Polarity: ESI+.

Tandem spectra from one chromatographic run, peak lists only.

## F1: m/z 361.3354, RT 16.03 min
vs [above 70% of base peak]: m/z 327.048
s [30-70%]: m/z 327.053, 313.034
m [10-30%]: m/z 188.000, 141.164, 267.265, 182.098, 251.129, 189.099, 131.089, 210.854, 331.296, 91.059, 265.107, 265.915, 163.070, 183.064, 107.072, 107.085, 139.055, 164.081, 173.132, 207.048, 238.056, 301.121, 308.896, 342.312, 133.087

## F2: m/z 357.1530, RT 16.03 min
vs [above 70% of base peak]: m/z 341.066, 161.097, 249.187
s [30-70%]: m/z 177.090, 195.045, 327.055, 177.122, 267.031
m [10-30%]: m/z 133.060, 250.176, 311.230, 185.890, 326.032, 198.190, 141.064, 190.012, 202.167, 280.037, 310.140, 187.102, 211.032, 355.308, 153.073, 205.109, 123.965, 157.101, 219.211, 151.087

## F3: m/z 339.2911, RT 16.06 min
vs [above 70% of base peak]: m/z 339.287
w [below 10%]: m/z 105.068, 337.276, 190.090, 337.262, 261.211, 159.078, 111.103, 163.145, 261.127, 109.102, 135.121, 151.110, 97.100, 296.327, 337.173, 135.105, 285.063, 195.127, 208.922, 217.198, 235.887, 149.129, 205.197, 171.176, 175.073, 229.167, 307.233

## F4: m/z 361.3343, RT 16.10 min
vs [above 70% of base peak]: m/z 327.047
s [30-70%]: m/z 329.056, 313.043, 313.031, 135.005, 195.044, 169.061, 86.107, 347.335, 115.073, 215.123, 168.060, 262.211, 187.023, 218.912, 328.058, 95.082, 203.047, 341.075, 342.057, 343.105, 117.091, 138.040, 194.027, 163.074, 324.968, 325.150, 328.075

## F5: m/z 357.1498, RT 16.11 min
vs [above 70% of base peak]: m/z 357.148
w [below 10%]: m/z 327.049, 355.157, 139.047, 355.174, 355.274, 355.300, 277.879, 117.016, 208.124, 139.087, 174.942, 189.086, 309.036, 103.074, 133.082, 315.156, 335.273, 341.199, 154.090, 181.102, 169.061, 211.132, 159.076, 307.692, 311.192, 165.094, 142.941

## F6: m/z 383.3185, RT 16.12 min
vs [above 70% of base peak]: m/z 383.313
w [below 10%]: m/z 338.340, 321.312, 381.300, 338.356, 118.091, 381.173, 379.137, 128.107, 97.028, 359.177, 165.033, 303.309, 100.077, 185.043, 98.982, 99.076, 107.064, 254.258, 268.094, 307.268, 365.363, 280.122, 177.111, 340.261, 91.055, 319.084, 343.238

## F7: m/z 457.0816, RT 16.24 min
vs [above 70% of base peak]: m/z 315.189
s [30-70%]: m/z 373.122, 199.132, 357.142, 121.105
m [10-30%]: m/z 393.987, 193.194, 374.128, 455.389, 373.148, 285.109, 267.896, 357.166, 300.126, 389.451, 109.100, 111.130, 361.222, 426.122, 441.392, 91.051, 318.027, 358.148, 411.466, 140.069, 144.065, 203.128, 265.913

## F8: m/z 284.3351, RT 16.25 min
vs [above 70% of base peak]: m/z 284.331
w [below 10%]: m/z 145.133, 89.061, 155.102, 272.089, 111.119, 167.108, 266.940, 81.071, 90.976, 109.106, 217.139, 210.121, 249.912, 96.089, 145.966, 282.103, 98.954, 233.110, 125.098, 240.226, 265.169, 226.194, 123.118, 251.029, 147.083, 259.891, 189.120

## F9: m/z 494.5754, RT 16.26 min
vs [above 70% of base peak]: m/z 270.314
s [30-70%]: m/z 357.146
m [10-30%]: m/z 271.323, 437.100, 475.830, 476.239, 319.802, 298.352, 399.785, 263.117, 367.710, 222.852, 488.172, 386.828, 401.777, 310.059, 311.092, 338.093, 179.111, 283.174, 342.068, 421.265, 491.133, 297.955, 107.088, 444.175, 98.983, 181.155

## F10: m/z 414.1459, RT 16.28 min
vs [above 70% of base peak]: m/z 357.146, 385.080
s [30-70%]: m/z 271.140, 345.081, 414.143, 412.367, 358.156, 396.142, 396.126
m [10-30%]: m/z 308.049, 319.284, 399.092, 109.102, 377.193, 315.139, 121.066, 385.113, 411.187, 399.173, 140.024, 219.079, 302.965, 120.090, 191.115, 279.233, 315.104, 398.231, 164.049

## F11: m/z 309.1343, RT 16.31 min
vs [above 70% of base peak]: m/z 309.136
s [30-70%]: m/z 219.183, 167.031, 202.191
m [10-30%]: m/z 83.084, 188.117, 251.092, 111.080, 129.046, 223.067, 266.970, 97.030, 172.062, 204.080, 290.094, 209.106, 263.991, 131.085, 258.085, 194.097, 247.168, 294.131, 266.175, 278.873, 97.132, 165.092, 296.285, 115.121

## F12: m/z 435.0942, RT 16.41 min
vs [above 70% of base peak]: m/z 98.983, 193.014
s [30-70%]: m/z 327.048, 429.103
m [10-30%]: m/z 116.996, 305.149, 435.098, 179.047, 323.153, 419.387, 268.073, 211.018, 418.112, 92.051, 192.945, 211.028, 433.103, 241.105, 144.091, 143.042, 310.278, 361.120, 105.068, 159.039, 265.159, 139.093, 332.923, 385.095

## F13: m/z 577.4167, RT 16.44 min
vs [above 70% of base peak]: m/z 87.045, 203.131, 435.300, 175.134
s [30-70%]: m/z 279.188, 89.059, 221.153, 133.087, 453.302, 577.411, 101.097, 157.121, 396.274, 203.119, 233.174, 547.007, 479.088, 107.964, 173.120, 309.216, 337.242, 276.730, 150.073, 277.275, 314.211, 371.772, 427.332, 575.382

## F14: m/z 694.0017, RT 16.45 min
vs [above 70% of base peak]: m/z 693.992
s [30-70%]: m/z 117.088, 99.081, 357.146, 87.045
m [10-30%]: m/z 175.135, 115.082, 586.409, 284.710, 337.227, 262.199, 221.126, 192.162, 250.197, 396.263, 334.903, 378.267, 305.242, 313.733, 204.155, 687.027, 100.092, 159.136, 309.278, 563.924, 262.707, 285.205, 293.711

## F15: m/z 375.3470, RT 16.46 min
vs [above 70% of base peak]: m/z 297.244, 169.193, 341.073
s [30-70%]: m/z 327.042, 373.140, 223.037, 295.021, 373.233, 167.089, 279.049, 342.071, 357.131, 119.083, 187.085, 341.103
m [10-30%]: m/z 161.059, 327.057, 179.041, 201.162, 255.069, 275.260, 239.032, 306.125, 328.224, 333.918, 350.790, 358.066, 213.961

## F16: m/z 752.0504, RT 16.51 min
vs [above 70% of base peak]: m/z 752.045, 87.044
s [30-70%]: m/z 175.133, 117.088
m [10-30%]: m/z 115.076, 261.170, 221.137, 399.178, 750.518, 400.796, 215.163, 279.183, 333.247, 372.313, 668.373, 466.745, 236.184, 401.307, 750.430, 175.154, 262.196, 467.867, 238.169, 293.713, 478.165
w [below 10%]: m/z 285.210, 540.653, 286.144

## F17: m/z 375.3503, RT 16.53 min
vs [above 70% of base peak]: m/z 297.240
m [10-30%]: m/z 341.068, 327.054
w [below 10%]: m/z 107.072, 276.261, 298.241, 117.095, 190.920, 267.137, 214.168, 238.909, 252.076, 82.029, 309.873, 209.057, 162.906, 250.176, 339.152, 89.059, 137.055, 276.287, 285.280, 298.283, 339.135, 373.196, 108.082, 270.052, 275.255

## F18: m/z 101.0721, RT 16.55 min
vs [above 70% of base peak]: m/z 96.010
s [30-70%]: m/z 77.916

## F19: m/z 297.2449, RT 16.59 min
vs [above 70% of base peak]: m/z 297.242
s [30-70%]: m/z 131.066, 151.036, 295.037, 229.891, 265.119, 253.156, 107.085, 122.072, 233.177, 194.010, 208.062, 250.002, 139.981, 219.111, 281.225, 225.228, 247.197, 111.030
m [10-30%]: m/z 295.082, 130.008, 233.919, 114.853, 263.238, 240.908, 124.833, 278.975

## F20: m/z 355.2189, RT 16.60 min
vs [above 70% of base peak]: m/z 353.310, 107.071
s [30-70%]: m/z 103.076, 353.280, 205.105, 186.101, 218.095
m [10-30%]: m/z 308.052, 112.047, 314.121, 175.134, 236.174, 283.179, 269.128, 123.079, 197.189, 224.070, 338.389, 187.148, 337.210, 163.137, 187.002, 224.209, 337.069, 279.121, 308.103, 319.062, 322.319

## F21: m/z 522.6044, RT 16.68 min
vs [above 70% of base peak]: m/z 522.601
m [10-30%]: m/z 495.833, 298.351
w [below 10%]: m/z 311.299, 270.314, 299.349, 327.196, 399.792, 296.334, 177.118, 213.077, 520.635, 357.149, 402.074, 439.833, 475.136, 494.834, 421.833, 268.294, 449.090, 495.870, 317.058, 221.891, 371.802, 473.114, 143.069, 386.084, 345.070

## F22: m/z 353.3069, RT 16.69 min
vs [above 70% of base peak]: m/z 353.308
w [below 10%]: m/z 320.979, 338.327, 95.085, 152.033, 144.063, 177.109, 259.213, 270.093, 89.059, 141.030, 197.043, 299.230, 335.267, 141.162, 145.098, 199.109, 301.294, 247.901, 281.273, 308.127, 123.125, 295.258, 327.387, 290.837, 308.925, 330.923, 274.166

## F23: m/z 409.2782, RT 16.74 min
vs [above 70% of base peak]: m/z 195.124
s [30-70%]: m/z 133.086, 239.146, 200.145, 393.323, 184.166
m [10-30%]: m/z 391.251, 70.088, 191.066, 407.198, 129.065, 132.109, 250.176, 281.109, 165.104, 219.054, 262.107, 302.829, 389.370, 270.266, 225.074, 239.162, 118.087, 158.981, 217.153, 221.889, 244.878, 280.094

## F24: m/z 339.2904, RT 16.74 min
vs [above 70% of base peak]: m/z 337.165, 190.125, 193.094
s [30-70%]: m/z 197.196, 281.702, 257.898, 152.099, 173.005, 211.158, 142.949, 198.070, 225.153, 245.026, 137.105, 323.147, 337.331, 158.043, 158.962, 201.167, 281.302, 325.161, 305.146, 337.232, 234.038, 327.094, 145.091, 226.063, 241.038

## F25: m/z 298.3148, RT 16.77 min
vs [above 70% of base peak]: m/z 298.313
w [below 10%]: m/z 130.064, 185.152, 85.075, 129.989, 135.042, 137.008, 239.084, 141.133, 162.988, 256.808, 101.943, 219.138, 282.288, 114.056, 208.102, 149.093, 180.100, 279.213, 135.115, 158.962, 256.899, 227.077

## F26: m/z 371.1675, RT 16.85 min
vs [above 70% of base peak]: m/z 368.427
s [30-70%]: m/z 89.062, 147.065, 129.053, 368.391, 369.200, 118.968, 236.963, 275.260
m [10-30%]: m/z 369.432, 312.127, 352.664, 107.068, 163.139, 329.168, 117.071, 139.086, 161.077, 209.117, 321.863, 327.063, 329.090, 105.070, 231.115, 311.136

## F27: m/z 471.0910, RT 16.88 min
vs [above 70% of base peak]: m/z 471.087
m [10-30%]: m/z 371.158, 437.146, 456.160, 387.154, 413.097, 387.210, 455.149, 371.175, 469.330
w [below 10%]: m/z 377.125, 251.092, 215.127, 387.171, 469.089, 259.218, 89.058, 206.977, 468.906, 164.016, 387.044, 390.174, 429.090, 107.968, 222.873, 243.949, 188.912, 443.130

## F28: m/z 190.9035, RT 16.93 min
vs [above 70% of base peak]: m/z 133.066, 105.070
m [10-30%]: m/z 89.038, 105.083, 154.971, 122.962, 121.969, 152.954
w [below 10%]: m/z 103.053, 121.835, 136.960, 106.080, 106.905, 107.049, 116.973, 173.064, 92.905, 117.069, 120.965, 123.976, 133.931, 149.062, 152.988, 189.069, 119.048, 126.956, 150.957, 183.972

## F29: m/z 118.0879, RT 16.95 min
vs [above 70% of base peak]: m/z 118.086
s [30-70%]: m/z 115.964, 76.931
m [10-30%]: m/z 106.015, 92.950, 94.942, 116.036, 105.037, 112.958, 106.022, 97.008, 109.071, 75.921, 95.016, 113.023
w [below 10%]: m/z 114.043, 97.025, 87.940, 94.952, 97.037, 110.938, 108.958

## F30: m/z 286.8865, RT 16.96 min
vs [above 70% of base peak]: m/z 283.884, 225.897
s [30-70%]: m/z 242.929, 84.959, 254.949, 243.892, 262.892, 227.923, 229.904
m [10-30%]: m/z 224.941, 268.888, 217.889, 228.882, 116.972, 226.897, 228.896, 251.915, 227.912, 282.884, 161.968, 261.901, 211.906, 248.914, 191.089, 240.915, 227.938, 284.771, 201.910

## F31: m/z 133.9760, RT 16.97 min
vs [above 70% of base peak]: m/z 133.973, 114.044, 94.941
s [30-70%]: m/z 98.006, 115.965, 116.972, 116.983, 117.973, 117.960, 118.969, 119.032, 93.954, 97.008, 96.940, 130.994
m [10-30%]: m/z 90.946, 107.026, 117.952, 119.964, 121.966, 108.014, 126.081, 76.931, 104.963, 78.933, 80.936, 131.972, 104.954

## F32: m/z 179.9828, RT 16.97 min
vs [above 70% of base peak]: m/z 140.954
s [30-70%]: m/z 130.977, 158.973, 135.957, 140.963, 104.965, 96.974, 175.980, 137.042, 132.960
m [10-30%]: m/z 150.949, 153.956, 114.982, 112.967, 147.960, 143.984, 135.980, 113.962, 149.006, 118.960, 139.046, 102.959, 116.961, 155.998, 91.055, 114.949, 156.973, 131.952

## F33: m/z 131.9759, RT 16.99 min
vs [above 70% of base peak]: m/z 131.974
s [30-70%]: m/z 90.948, 106.015, 107.015, 116.972, 100.014, 125.962, 121.969, 102.955, 115.967, 101.016
m [10-30%]: m/z 72.938, 99.007, 90.960, 85.945, 111.958, 114.952, 73.936, 105.014, 105.072, 118.951, 71.938, 90.906, 101.938, 92.906, 114.064, 97.008, 108.921

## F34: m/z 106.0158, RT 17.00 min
vs [above 70% of base peak]: m/z 101.938, 102.020, 93.063
s [30-70%]: m/z 70.957, 71.933, 89.942

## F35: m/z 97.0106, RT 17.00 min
vs [above 70% of base peak]: m/z 87.004, 89.941
s [30-70%]: m/z 72.937, 86.016, 86.007
m [10-30%]: m/z 95.069

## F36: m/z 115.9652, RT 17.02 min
vs [above 70% of base peak]: m/z 90.948, 105.036
s [30-70%]: m/z 75.926, 108.955, 72.938, 108.041, 85.009, 107.020, 115.963, 102.945, 104.018, 96.010, 113.959
m [10-30%]: m/z 104.951

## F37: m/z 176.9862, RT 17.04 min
vs [above 70% of base peak]: m/z 102.947
s [30-70%]: m/z 137.037, 133.987, 167.990, 148.983, 91.061, 159.971, 166.994, 119.997, 154.965
m [10-30%]: m/z 151.034, 141.982, 106.998, 150.959, 168.032, 84.937, 107.068, 146.959, 146.974, 155.998, 165.000, 131.974, 160.052, 113.964, 84.960, 125.964, 164.943, 103.108

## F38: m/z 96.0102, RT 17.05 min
vs [above 70% of base peak]: m/z 72.934, 82.937, 87.002
s [30-70%]: m/z 89.954, 90.948, 87.957

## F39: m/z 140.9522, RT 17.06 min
vs [above 70% of base peak]: m/z 131.973, 119.949, 140.952
s [30-70%]: m/z 117.957, 138.959
m [10-30%]: m/z 72.938, 108.960, 136.949, 84.960, 130.970, 84.936, 90.953, 113.964, 120.953, 98.006, 118.950, 139.086, 113.956, 121.039, 118.940, 127.968, 96.996, 101.940, 128.954
w [below 10%]: m/z 83.929, 101.949, 96.082, 115.924

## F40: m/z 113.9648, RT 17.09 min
vs [above 70% of base peak]: m/z 72.938
s [30-70%]: m/z 99.007, 108.959, 89.033, 106.014
m [10-30%]: m/z 109.010, 107.012, 104.963, 90.946, 95.088, 107.083, 77.892

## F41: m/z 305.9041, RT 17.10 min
vs [above 70% of base peak]: m/z 282.885, 226.894, 215.901
s [30-70%]: m/z 254.890, 284.885, 253.875, 262.899, 276.899, 113.060
m [10-30%]: m/z 284.910, 113.057, 281.896, 236.878, 225.887, 248.879, 280.890, 283.917, 256.931, 271.841, 200.926, 255.883, 295.929, 233.920, 214.889, 232.923, 84.989, 122.023, 136.058

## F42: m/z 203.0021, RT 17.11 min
vs [above 70% of base peak]: m/z 136.953
s [30-70%]: m/z 132.964, 177.978, 150.985, 133.995, 159.971, 131.976, 176.981, 149.988, 155.978, 84.958, 132.976, 113.968, 148.989, 179.964
m [10-30%]: m/z 133.977, 114.985, 191.033, 99.948, 176.999, 192.041, 146.957, 153.974, 160.962, 165.947, 154.959, 124.949, 148.979

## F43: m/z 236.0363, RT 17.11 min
vs [above 70% of base peak]: m/z 176.984
s [30-70%]: m/z 175.019, 194.998
m [10-30%]: m/z 153.955, 153.958, 153.978, 158.974, 125.010, 177.990, 135.968, 152.996, 166.001, 194.981, 216.861, 136.954, 148.991, 177.974, 200.007, 132.997, 113.963
w [below 10%]: m/z 187.964, 120.022, 179.068, 143.836, 218.086, 193.028, 212.980, 222.222

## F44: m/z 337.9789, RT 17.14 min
vs [above 70% of base peak]: m/z 272.854, 226.896
s [30-70%]: m/z 216.911, 266.914
m [10-30%]: m/z 233.913, 271.891, 253.879, 297.966, 294.906, 223.892, 291.909, 274.851, 215.897, 254.891, 280.900, 230.876, 291.920, 296.945, 264.862, 223.913, 271.872, 273.883, 217.889, 289.893, 209.225, 313.969, 209.888, 184.076

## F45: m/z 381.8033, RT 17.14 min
vs [above 70% of base peak]: m/z 354.813, 320.904, 356.814
s [30-70%]: m/z 254.883, 215.901, 226.899, 228.896, 280.865, 359.807, 294.895, 335.806, 287.831, 214.896, 295.903, 314.818, 336.878, 338.822
m [10-30%]: m/z 118.047, 346.006, 115.077, 154.084, 223.895, 204.989, 214.907, 234.247, 242.929, 197.891, 316.935

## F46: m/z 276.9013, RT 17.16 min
vs [above 70% of base peak]: m/z 176.985
s [30-70%]: m/z 194.995
m [10-30%]: m/z 149.022, 203.000, 236.030, 177.008, 200.000, 178.999, 177.984
w [below 10%]: m/z 158.975, 148.989, 136.952, 153.957, 154.966, 221.013, 219.030, 253.877, 192.996, 90.943, 255.885, 166.998, 226.892, 130.982, 146.973, 132.993, 219.018, 146.996, 180.977

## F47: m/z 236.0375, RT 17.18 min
vs [above 70% of base peak]: m/z 176.984
s [30-70%]: m/z 153.954
m [10-30%]: m/z 194.994, 193.028, 177.992, 177.982, 135.966, 200.001, 136.953, 148.991, 190.990, 132.997
w [below 10%]: m/z 158.976, 125.006, 130.989, 164.978, 195.016, 156.977, 174.988, 162.970, 161.982, 165.987, 196.001, 226.891, 176.000, 147.011, 132.985, 153.012

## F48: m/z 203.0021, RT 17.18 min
vs [above 70% of base peak]: m/z 148.991, 131.975, 136.954, 148.979
s [30-70%]: m/z 177.980, 176.988, 180.982, 132.991, 90.947, 133.962, 131.998, 132.958, 149.995, 159.966, 125.959, 161.970
m [10-30%]: m/z 154.966, 108.958, 133.991, 116.975, 148.112, 150.967, 177.001, 164.939, 103.946, 141.956, 164.043, 89.944

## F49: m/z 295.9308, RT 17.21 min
vs [above 70% of base peak]: m/z 253.880
s [30-70%]: m/z 248.875, 216.863, 254.886, 271.894, 252.898, 226.894, 270.937, 284.922, 273.885, 249.908, 181.021, 252.871, 204.967, 240.858
m [10-30%]: m/z 197.904, 217.905, 242.846, 155.833, 175.116, 251.104, 255.921, 272.854, 185.940, 257.896, 133.988, 150.967, 224.932

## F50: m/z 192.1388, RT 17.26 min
vs [above 70% of base peak]: m/z 135.046, 133.064, 135.048, 105.071
m [10-30%]: m/z 192.142, 135.065, 107.052, 86.058, 95.051, 135.080, 106.078, 107.060, 164.988, 106.992, 158.099, 90.908, 168.968, 161.944
w [below 10%]: m/z 134.073, 121.966, 134.059, 145.983, 146.996, 106.928, 123.115, 84.083, 175.041

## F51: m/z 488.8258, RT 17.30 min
vs [above 70% of base peak]: m/z 226.893
s [30-70%]: m/z 336.811, 354.809, 332.827, 301.821, 326.811, 330.816, 292.874, 314.812, 298.821, 303.821, 444.810
m [10-30%]: m/z 324.069, 224.904, 315.821, 324.822, 330.837, 455.470, 372.776, 227.892, 359.812, 426.842, 110.060, 217.898, 299.805, 305.111, 315.863, 444.307
